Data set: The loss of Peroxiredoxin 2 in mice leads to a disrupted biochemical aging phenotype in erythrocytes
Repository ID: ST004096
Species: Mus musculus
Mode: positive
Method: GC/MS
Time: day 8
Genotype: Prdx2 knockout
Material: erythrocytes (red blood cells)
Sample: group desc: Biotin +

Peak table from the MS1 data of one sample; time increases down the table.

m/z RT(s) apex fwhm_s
148.1 974 1.2e5 3
146.0 974 8.9e4 1
340.2 974 8.7e4 3
222.2 974 8.4e4 1
149.1 975 9.9e4 4
249.4 975 8.3e4 2
132.3 975 8.4e4 2
280.0 975 8.3e4 2
401.1 975 6.6e4 3
176.1 975 5.9e4 2
177.0 976 1.0e5 7
97.1 976 8.0e4 1
131.0 976 7.6e4 2
204.2 976 7.2e4 2
328.0 977 7.6e4 2
119.1 977 8.7e4 3
295.0 977 6.8e4 2
125.2 977 6.8e4 1
280.0 978 1.1e5 3
135.1 978 7.5e4 2
284.0 978 6.5e4 4
220.7 978 7.8e4 2
253.1 978 6.1e4 2
343.1 979 1.5e5 3
204.4 979 9.2e4 3
205.2 979 1.4e5 6
96.1 979 2.4e5 9
280.4 979 1.8e5 3
265.0 979 1.0e5 3
430.0 979 9.9e4 2
190.2 980 1.0e5 1
163.0 980 6.0e4 3
428.8 981 1.2e5 2
97.0 981 7.0e4 1
203.4 981 6.8e4 3
119.2 981 6.0e4 1
219.1 981 7.9e4 3
95.5 981 5.9e4 2
266.2 981 9.0e4 1
401.0 981 6.4e4 1
146.0 982 8.4e4 4
72.1 982 1.7e5 5
210.1 982 8.7e4 2
134.2 982 7.8e4 2
354.7 982 9.8e4 2
119.0 982 9.2e4 3
145.3 982 7.2e4 3
268.1 982 7.2e4 4
78.1 982 6.9e4 1
293.2 982 6.0e4 2
310.6 983 1.4e5 2
308.2 983 9.0e4 1
326.1 983 8.8e4 5
55.1 983 7.5e4 2
69.1 983 6.1e4 2
129.3 983 1.7e5 1
97.0 983 6.4e4 3
155.1 983 6.0e4 1
146.6 983 1.9e5 2
251.0 983 1.0e5 1
57.2 983 7.6e4 1
134.1 983 7.5e4 2
279.4 983 6.8e4 2
309.0 983 6.6e4 2
130.4 983 5.9e4 1
269.2 983 5.9e4 2
249.1 983 9.3e4 5
428.9 983 8.5e4 2
163.0 984 7.7e4 2
339.9 984 6.2e4 2
204.0 984 6.1e4 3
149.4 984 6.4e4 2
401.1 984 5.7e4 2
327.1 984 2.1e5 4
192.1 984 1.4e5 4
265.6 984 9.3e4 2
77.0 984 7.3e4 2
277.5 984 6.6e4 2
134.8 984 6.0e4 2
194.1 985 1.0e5 1
132.2 985 6.6e4 3
146.0 985 8.9e4 3
415.1 985 7.4e4 1
95.4 985 7.2e4 2
96.5 985 1.8e5 2
58.9 985 8.1e4 5
176.2 986 6.4e4 3
326.6 986 6.5e4 1
87.1 986 5.7e4 1
131.3 986 5.8e4 4
324.7 986 1.0e5 2
220.6 986 8.7e4 2
204.2 986 8.1e4 1
328.1 986 6.6e4 3
268.0 986 6.6e4 1
205.5 987 1.8e5 1
356.1 987 9.9e4 4
416.2 987 9.5e4 3
430.1 987 9.1e4 1
118.9 987 7.2e4 3
250.1 987 5.8e4 2
251.2 987 9.9e4 3
95.9 988 2.6e5 1
117.4 988 5.9e4 1
132.2 988 1.0e5 1
503.3 988 6.6e4 1
190.4 988 1.1e5 1
146.3 988 6.6e4 1
71.4 988 6.5e4 3
429.1 988 1.6e5 2
189.9 989 7.2e4 2
340.4 989 1.2e5 2
210.1 989 8.5e4 2
77.1 989 7.0e4 3
339.6 989 6.3e4 2
146.5 989 2.1e5 2
283.1 989 1.8e5 10
222.3 989 6.5e4 1
503.0 989 6.2e4 1
103.0 989 6.2e4 2
253.1 990 7.0e4 4
119.1 990 8.1e4 3
267.1 991 2.2e5 9
489.1 991 6.4e4 2
145.4 991 5.7e4 3
266.2 991 9.7e4 4
295.1 991 8.2e4 1
428.5 991 7.8e4 1
194.1 991 7.2e4 2
278.9 991 6.5e4 1
190.5 992 8.1e4 2
279.8 992 7.6e4 3
204.7 992 9.4e4 9
416.1 992 6.1e4 3
278.7 992 6.1e4 2
339.7 992 8.7e4 2
431.1 992 6.8e4 1
197.2 992 5.7e4 2
326.2 993 1.0e5 1
59.0 993 8.6e4 5
130.9 993 6.2e4 6
339.2 993 6.2e4 2
146.0 993 9.6e4 3
356.1 993 6.5e4 4
415.2 993 7.9e4 2
117.0 994 7.6e4 4
76.9 994 6.9e4 4
149.2 994 9.9e4 2
203.2 994 7.2e4 2
223.3 995 6.8e4 1
96.5 995 8.1e4 3
354.9 995 1.5e5 2
253.1 995 6.0e4 3
146.3 996 9.8e4 3
135.1 996 8.9e4 7
210.1 996 8.2e4 4
177.1 996 1.0e5 10
132.3 996 9.6e4 3
340.2 996 9.5e4 3
203.0 996 5.8e4 5
176.1 996 5.8e4 1
72.1 997 1.1e5 3
248.8 997 6.7e4 2
206.1 997 2.2e5 4
268.1 997 6.5e4 2
163.0 997 7.2e4 4
312.9 997 6.2e4 1
355.1 998 1.5e5 2
190.5 998 1.3e5 2
339.5 998 6.3e4 2
265.1 998 1.4e5 12
416.1 998 6.7e4 2
279.1 998 6.7e4 1
401.2 998 5.9e4 2
222.2 999 7.0e4 2
295.3 999 6.1e4 5
132.2 999 8.2e4 2
324.5 999 6.4e4 3
195.2 1000 5.7e4 2
329.1 1000 6.5e4 1
145.4 1000 6.0e4 3
251.1 1000 7.6e4 4
131.0 1000 6.0e4 6
295.1 1000 7.1e4 3
87.0 1000 6.0e4 2
327.0 1001 1.5e5 14
134.1 1001 6.0e4 2
278.8 1001 5.9e4 2
162.1 1001 5.7e4 4
415.1 1001 9.4e4 4
204.6 1001 7.6e4 2
401.1 1001 1.1e5 3
119.1 1001 7.5e4 2
489.3 1002 5.9e4 1
95.7 1002 1.7e5 2
164.4 1002 7.4e4 2
135.2 1002 9.1e4 5
103.0 1002 5.8e4 2
354.9 1003 1.2e5 1
284.2 1003 6.5e4 3
340.3 1003 1.2e5 1
204.1 1003 7.8e4 2
209.9 1003 6.3e4 2
178.1 1003 6.3e4 1
356.1 1004 9.8e4 1
190.5 1004 9.7e4 2
96.8 1004 9.2e4 2
429.2 1004 1.6e5 10
279.5 1004 6.5e4 2
324.4 1004 9.0e4 1
193.1 1004 2.0e5 17
253.2 1004 7.2e4 2
205.1 1005 1.4e5 7
163.1 1005 7.1e4 3
77.0 1005 7.8e4 2
428.7 1005 7.6e4 1
415.3 1005 9.1e4 2
190.0 1005 6.8e4 3
148.2 1005 1.4e5 2
81.4 1005 5.7e4 2
132.8 1006 1.8e5 2
327.1 1006 1.5e5 1
326.1 1006 1.3e5 1
146.3 1006 1.1e5 2
339.5 1006 6.7e4 2
196.5 1006 6.2e4 1
195.2 1006 6.2e4 2
204.7 1006 8.6e4 1
329.0 1006 5.8e4 2
210.5 1006 7.2e4 2
279.9 1007 8.8e4 2
203.0 1007 6.9e4 4
131.2 1007 6.4e4 3
205.2 1007 1.6e5 6
269.2 1008 7.2e4 1
249.0 1008 1.1e5 2
328.1 1008 8.0e4 1
132.2 1008 5.9e4 2
253.2 1008 6.9e4 1
71.3 1008 6.6e4 2
340.4 1008 8.1e4 1
71.8 1009 8.5e4 2
357.2 1009 6.1e4 3
135.2 1009 7.4e4 3
59.1 1009 7.4e4 5
431.2 1009 8.0e4 3
95.3 1009 7.7e4 2
340.3 1010 7.7e4 1
89.1 1010 6.0e4 1
427.9 1010 5.8e4 1
205.8 1010 1.6e5 7
132.6 1010 1.0e5 2
398.8 1010 6.5e4 2
279.1 1010 5.7e4 4
430.2 1011 8.7e4 7
103.0 1011 6.6e4 4
343.1 1011 1.1e5 5
190.3 1011 1.0e5 2
251.2 1011 8.0e4 1
415.0 1011 8.7e4 4
149.1 1012 1.1e5 4
194.1 1012 7.5e4 2
58.8 1012 6.1e4 3
249.0 1012 1.0e5 1
356.1 1012 8.5e4 5
339.9 1012 6.7e4 1
265.0 1013 1.3e5 3
328.1 1013 8.9e4 2
415.2 1013 6.8e4 3
220.3 1013 6.6e4 3
429.8 1013 6.4e4 2
163.0 1013 6.3e4 3
340.6 1013 2.0e5 2
135.1 1013 9.0e4 2
279.6 1013 7.2e4 2
95.5 1013 9.7e4 3
268.1 1013 7.3e4 2
55.1 1013 7.1e4 1
295.2 1013 6.1e4 2
72.2 1014 1.8e5 3
144.9 1014 6.4e4 1
146.0 1014 9.2e4 2
205.6 1015 1.9e5 3
115.0 1015 6.3e4 3
132.0 1015 5.8e4 2
97.1 1015 9.0e4 1
340.4 1015 9.3e4 3
203.1 1016 6.2e4 4
280.2 1016 1.5e5 1
194.1 1016 6.5e4 1
221.5 1017 9.6e4 3
59.2 1017 8.3e4 3
131.0 1017 6.3e4 3
177.0 1017 1.0e5 3
339.9 1017 7.5e4 3
103.0 1017 7.7e4 2
163.0 1017 6.0e4 3
145.2 1018 8.1e4 3
251.1 1018 7.2e4 4
264.8 1018 6.7e4 2
134.1 1018 6.7e4 4
96.9 1018 6.0e4 4
95.7 1018 1.1e5 2
204.3 1018 8.2e4 8
269.1 1018 6.4e4 2
283.1 1019 2.2e5 11
205.3 1019 1.6e5 3
339.3 1019 7.1e4 1
72.5 1019 2.4e5 1
78.2 1019 6.4e4 2
72.0 1019 8.5e4 2
279.5 1019 6.6e4 2
191.2 1020 1.8e5 2
203.4 1020 6.3e4 3
194.1 1020 5.7e4 3
197.2 1020 7.2e4 2
95.7 1020 1.4e5 1
190.3 1020 1.1e5 4
415.1 1020 1.0e5 9
251.0 1020 5.7e4 4
119.1 1021 8.5e4 6
268.2 1021 6.6e4 3
248.8 1021 6.2e4 3
149.1 1021 1.0e5 6
253.2 1021 7.3e4 2
279.3 1021 6.6e4 1
71.3 1021 5.8e4 2
133.0 1021 2.5e5 6
204.9 1021 1.3e5 3
340.2 1021 7.0e4 2
205.8 1022 2.0e5 7
264.7 1022 9.1e4 2
102.9 1022 6.6e4 2
179.1 1022 6.3e4 2
401.2 1023 7.2e4 1
116.8 1023 5.9e4 3
195.1 1023 5.7e4 2
145.9 1023 7.1e4 3
189.2 1023 6.4e4 3
266.2 1023 6.2e4 4
131.0 1023 7.8e4 1
179.1 1023 5.7e4 1
429.1 1023 1.7e5 10
97.0 1023 8.2e4 2
95.3 1024 8.1e4 2
163.2 1024 6.3e4 4
72.2 1024 1.5e5 1
253.1 1024 7.9e4 5
204.5 1025 9.1e4 2
96.7 1025 6.8e4 5
324.3 1025 6.0e4 3
279.2 1025 6.4e4 3
251.2 1025 7.5e4 2
339.6 1025 6.8e4 1
205.3 1025 1.5e5 4
78.0 1025 8.2e4 1
401.1 1025 7.2e4 4
269.2 1025 6.7e4 3
280.1 1026 1.1e5 3
278.1 1026 6.3e4 2
71.1 1026 6.1e4 1
489.2 1026 5.8e4 2
342.1 1026 2.1e5 6
220.6 1026 8.8e4 2
77.1 1026 7.3e4 4
354.6 1026 6.1e4 3
190.3 1027 7.0e4 3
432.2 1027 6.4e4 2
133.6 1027 6.2e4 2
145.3 1027 6.8e4 4
327.3 1028 1.0e5 1
326.1 1028 1.3e5 1
295.2 1028 6.8e4 2
266.1 1028 6.6e4 3
222.3 1028 6.1e4 2
194.1 1028 6.3e4 4
163.0 1029 6.6e4 3
430.1 1029 7.8e4 3
265.1 1029 1.7e5 7
340.2 1029 7.7e4 1
145.9 1030 9.1e4 3
204.2 1030 8.7e4 3
399.2 1030 7.7e4 1
280.1 1030 1.0e5 6
72.0 1030 8.8e4 3
355.1 1031 1.5e5 6
95.4 1031 8.0e4 2
431.2 1031 5.9e4 2
55.1 1031 9.0e4 1
132.3 1031 8.3e4 4
253.1 1031 6.3e4 1
130.7 1031 6.2e4 2
203.3 1031 9.0e4 2
190.5 1032 7.7e4 3
328.0 1032 6.0e4 3
279.3 1032 5.7e4 4
59.2 1032 1.2e5 2
329.1 1032 5.8e4 1
204.6 1033 9.8e4 2
191.9 1033 7.2e4 4
